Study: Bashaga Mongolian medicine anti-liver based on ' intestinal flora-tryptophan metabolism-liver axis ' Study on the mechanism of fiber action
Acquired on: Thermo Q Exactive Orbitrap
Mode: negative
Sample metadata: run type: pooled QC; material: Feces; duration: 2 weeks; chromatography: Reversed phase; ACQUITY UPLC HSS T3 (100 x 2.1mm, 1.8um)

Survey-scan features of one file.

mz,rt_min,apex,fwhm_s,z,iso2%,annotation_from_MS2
155.001,1.33,1.7e6,8,-,-,
182.996,1.33,1.5e6,10,-,-,
211.001,1.33,1.2e6,8,-,-,
259.013,1.33,1.0e6,8,-,-,
101.023,1.33,9.8e5,8,-,-,
267.944,1.33,9.6e5,10,-,-,
225.061,1.33,9.2e5,12,-,-,
394.021,1.33,8.8e5,8,-,-,
315.014,1.33,7.7e5,8,-,-,
248.971,1.33,7.1e5,8,-,-,
438.011,1.33,6.7e5,8,-,-,
185.012,1.33,6.5e5,8,-,-,
222.991,1.33,6.4e5,12,-,-,
135.894,1.33,6.2e5,12,-,-,
255.822,1.33,6.2e5,10,-,-,
209.066,1.33,5.7e5,10,-,-,
256.059,1.37,2.0e7,8,1,31,
116.927,1.37,8.1e6,120,-,-,
347.075,1.37,6.3e6,8,-,-,
175.024,1.37,4.3e6,12,1,-,
197.012,1.37,4.1e6,10,1,4,
273.910,1.37,3.6e6,8,-,-,
317.064,1.37,2.6e6,6,-,-,
275.907,1.37,2.5e6,8,-,-,
170.996,1.37,2.1e6,8,-,-,
349.072,1.37,2.0e6,8,-,-,
113.023,1.37,1.6e6,14,1,-,
149.044,1.37,1.4e6,12,1,-,
131.034,1.37,1.2e6,19,1,-,
316.071,1.37,1.1e6,8,-,-,
117.927,1.37,9.6e5,65,-,-,
241.002,1.37,9.0e5,19,-,-,
309.887,1.37,8.9e5,8,-,-,
311.884,1.37,8.7e5,8,-,-,
153.868,1.37,7.8e5,8,-,-,
319.061,1.37,7.5e5,6,-,-,
152.985,1.37,6.1e5,12,-,-,
237.933,1.37,5.5e5,8,-,-,
377.086,1.40,3.3e7,8,1,31,
227.023,1.40,3.0e6,12,1,5,
437.097,1.40,1.6e6,8,-,-,
488.162,1.40,1.1e6,8,-,-,
179.001,1.40,7.9e5,8,-,-,
465.974,1.40,5.4e5,10,-,-,
404.105,1.43,1.9e7,15,1,4,
341.109,1.43,1.7e7,10,1,3,
387.114,1.43,1.4e7,10,1,4,
161.045,1.43,1.3e7,10,1,-,
308.099,1.43,8.1e6,8,1,-,
179.055,1.43,7.7e6,16,1,1,
221.066,1.43,5.0e6,10,1,-,
683.225,1.43,3.5e6,6,1,-,
185.021,1.43,3.0e6,12,1,18,
527.138,1.43,2.6e6,6,-,-,
459.045,1.43,2.5e6,8,1,9,
101.023,1.43,2.3e6,8,-,-,
736.136,1.43,2.2e6,6,1,-,
484.016,1.43,2.2e6,8,1,-,
119.034,1.43,2.2e6,16,-,-,
516.205,1.43,2.2e6,6,-,-,
139.006,1.43,1.9e6,8,-,-,
281.088,1.43,1.7e6,12,1,-,
431.104,1.43,1.6e6,8,1,-,
300.039,1.43,1.6e6,8,-,-,
263.077,1.43,1.5e6,10,1,-,
209.012,1.43,1.4e6,10,-,-,
439.075,1.43,1.3e6,8,-,-,
143.034,1.43,1.3e6,14,-,-,
441.034,1.43,1.2e6,8,1,12,
517.141,1.43,1.1e6,8,1,-,
535.152,1.43,9.2e5,8,-,-,
650.215,1.43,9.2e5,6,-,-,
188.997,1.43,6.9e5,6,-,-,
283.078,1.47,4.0e6,10,1,-,
357.104,1.47,1.9e6,13,1,-,
220.082,1.47,1.2e6,12,-,-,
266.088,1.47,1.1e6,12,-,-,
194.996,1.47,9.0e5,13,-,-,
417.125,1.47,7.2e5,10,-,-,
207.050,1.47,6.6e5,10,-,-,
327.093,1.47,5.5e5,15,-,-,
181.017,1.47,5.4e5,10,-,-,
549.167,1.50,5.4e6,11,1,5,
503.162,1.50,3.9e6,11,1,5,
311.099,1.50,1.2e6,13,1,-,
519.157,1.50,1.1e6,13,1,-,
428.141,1.50,6.3e5,11,-,-,
217.083,1.50,6.0e5,15,-,-,
579.178,1.50,5.7e5,8,-,-,
539.139,1.54,1.4e6,15,-,-,
374.094,1.54,1.4e6,15,1,-,
177.040,1.54,1.1e6,15,1,-,
665.214,1.54,9.3e5,13,-,-,
445.131,1.54,8.5e5,13,1,-,
621.097,1.54,6.9e5,13,1,-,
459.136,1.54,6.9e5,13,-,-,
483.136,1.54,5.7e5,11,1,-,
566.157,1.57,3.1e6,13,1,6,
243.899,1.72,2.3e6,28,-,-,
245.895,1.72,8.8e5,28,1,13,
222.829,1.89,8.7e5,30,-,-,
224.827,1.89,8.3e5,30,1,30,
350.109,2.04,7.8e5,23,1,-,
134.046,2.10,3.9e6,8,-,-,
243.062,2.10,2.2e6,8,1,-,
145.013,2.10,1.6e6,10,1,-,
299.958,2.10,1.5e6,6,1,-,
399.114,2.10,1.2e6,10,1,-,
206.996,2.10,7.2e5,6,-,-,
202.029,2.10,6.5e5,8,-,-,
245.078,2.10,5.8e5,15,1,-,
236.023,2.10,5.6e5,8,-,-,
243.968,2.14,3.8e6,8,1,-,
111.019,2.14,2.9e6,8,-,-,
171.946,2.14,6.5e5,11,-,-,
231.967,2.14,6.1e5,6,-,-,
122.024,2.25,9.0e5,9,1,-,
243.899,2.32,2.3e6,9,-,-,
245.895,2.32,8.7e5,9,-,-,
224.827,2.32,6.2e5,11,-,-,
207.931,2.32,5.9e5,19,-,-,
235.926,2.36,6.5e5,19,-,-,
115.920,2.39,1.4e6,87,-,-,
117.927,2.39,7.4e5,65,-,-,
151.025,2.43,2.8e7,6,1,-,
135.030,2.43,8.4e6,8,1,-,
290.088,2.43,4.2e6,10,1,-,
158.045,2.43,3.5e6,8,-,-,
167.020,2.43,2.6e6,6,-,-,
191.001,2.43,2.4e6,8,-,-,
250.951,2.43,2.4e6,8,-,-,
457.120,2.43,1.6e6,10,1,-,
133.050,2.43,1.2e6,12,-,-,
257.114,2.43,1.0e6,8,-,-,
619.173,2.43,8.8e5,10,1,-,
172.061,2.43,7.0e5,12,-,-,
257.971,2.43,6.3e5,6,-,-,
200.056,2.43,6.1e5,17,-,-,
186.040,2.43,6.0e5,12,-,-,
128.034,2.46,1.4e6,10,-,-,
198.040,2.46,8.1e5,8,-,-,
243.062,2.46,5.5e5,10,-,-,
292.104,2.49,3.9e6,10,1,2,
188.056,2.49,2.7e6,10,1,-,
495.184,2.49,1.4e6,10,1,-,
264.018,2.49,1.2e6,12,1,-,
245.114,2.49,1.1e6,12,1,-,
202.072,2.49,8.2e5,23,-,-,
585.215,2.49,7.6e5,6,-,-,
275.023,2.53,6.5e6,8,1,5,
206.996,2.53,6.2e6,10,1,5,
251.078,2.53,5.0e6,10,1,1,
117.018,2.53,1.7e6,10,-,-,
392.029,2.53,1.6e6,10,1,-,
227.067,2.53,1.3e6,8,-,-,
142.050,2.53,1.1e6,10,-,-,
266.090,2.53,8.9e5,8,-,-,
259.130,2.53,8.5e5,10,1,-,
204.981,2.53,5.9e5,8,-,-,
230.067,2.53,5.8e5,15,-,-,
355.099,2.53,5.4e5,8,-,-,
182.045,2.56,1.9e7,8,1,-,
138.055,2.56,6.5e6,8,-,-,
267.074,2.56,1.7e6,10,-,-,C10H11N4O5-
305.034,2.56,1.5e6,8,1,-,
226.035,2.56,1.3e6,10,-,-,
379.107,2.56,8.1e5,8,-,-,
181.036,2.56,7.2e5,8,-,-,
273.109,2.56,6.4e5,10,-,-,
214.018,2.60,5.9e5,8,-,-,
241.083,2.63,1.9e6,8,1,-,
377.091,2.63,1.0e6,17,1,-,
287.089,2.63,6.3e5,8,-,-,
184.061,2.63,6.2e5,11,-,-,
165.041,2.63,5.5e5,6,-,-,
147.065,2.67,1.5e6,11,-,-,
131.034,2.70,3.2e6,8,-,-,
307.086,2.70,1.2e6,11,1,-,
274.094,2.70,1.1e6,8,-,-,
162.019,2.70,6.3e5,11,-,-,
218.103,2.74,6.7e6,9,1,-,
222.040,2.74,3.6e6,11,1,-,
318.029,2.74,8.3e5,11,-,-,
183.029,2.74,7.5e5,9,-,-,
232.028,2.74,6.9e5,11,-,-,
189.076,2.78,5.8e5,11,-,-,
233.103,2.78,5.4e5,13,-,-,
160.040,2.81,2.5e6,11,-,-,
198.040,2.81,1.8e6,8,-,-,
204.030,2.81,8.3e5,8,-,-,
269.151,2.81,6.7e5,8,-,-,
156.066,2.81,6.6e5,11,-,-,
206.045,2.85,8.2e6,8,1,-,
162.055,2.85,1.2e6,8,-,-,
229.156,2.85,6.8e5,13,1,-,
184.061,2.88,2.3e6,8,-,-,
115.039,2.88,1.9e6,8,-,-,
278.067,2.92,1.1e6,11,1,-,
239.104,2.92,5.6e5,11,-,-,
144.044,3.02,5.7e6,8,-,-,
